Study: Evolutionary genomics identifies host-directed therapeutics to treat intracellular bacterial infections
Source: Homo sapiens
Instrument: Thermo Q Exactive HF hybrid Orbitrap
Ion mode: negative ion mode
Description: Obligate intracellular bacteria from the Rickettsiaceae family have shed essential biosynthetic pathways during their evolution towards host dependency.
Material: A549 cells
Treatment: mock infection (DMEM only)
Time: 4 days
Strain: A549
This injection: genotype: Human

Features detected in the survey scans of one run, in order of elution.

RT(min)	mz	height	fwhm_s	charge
6.30	351.0352	1.0e5	10	-
6.31	535.1546	7.3e5	9	1
6.31	96.9696	5.3e5	2	-
6.31	899.5065	1.5e5	3	-
6.31	313.0791	1.2e5	11	-
6.32	261.1279	2.6e5	3	-
6.32	573.1296	1.1e5	8	1
6.32	262.1298	1.1e5	4	-
6.32	90.9881	2.5e5	7	-
6.32	91.0057	2.2e5	2	-
6.32	304.0539	1.8e5	12	-
6.33	294.0402	2.0e5	11	1
6.34	499.1256	4.1e5	5	1
6.34	314.2086	1.6e5	2	1
6.36	121.0294	5.3e5	4	1
6.36	187.8609	4.9e5	9	-
6.36	290.8921	2.2e5	3	-
6.36	433.1002	1.9e5	3	1
6.36	292.8890	1.3e5	3	-
6.36	578.3469	1.1e5	4	1
6.36	580.3624	1.1e5	3	1
6.36	538.3154	1.1e5	5	1
6.37	96.9696	5.8e5	9	-
6.37	90.9871	2.1e5	2	-
6.38	546.2833	1.2e5	8	-
6.39	164.8360	9.1e5	9	1
6.39	255.8222	4.0e5	9	-
6.39	257.8192	4.0e5	9	-
6.39	189.8580	2.8e5	9	-
6.39	544.2680	1.9e5	3	1
6.39	295.1122	1.8e5	4	1
6.40	61.9882	1.1e6	3	-
6.40	158.8466	2.0e5	9	-
6.40	259.8161	1.4e5	8	-
6.40	649.3363	2.2e5	3	1
6.40	68.9957	1.4e5	13	-
6.40	550.3158	1.3e5	3	1
6.40	712.4371	1.0e5	4	1
6.41	520.2683	3.2e5	3	-
6.41	647.3211	1.2e5	3	1
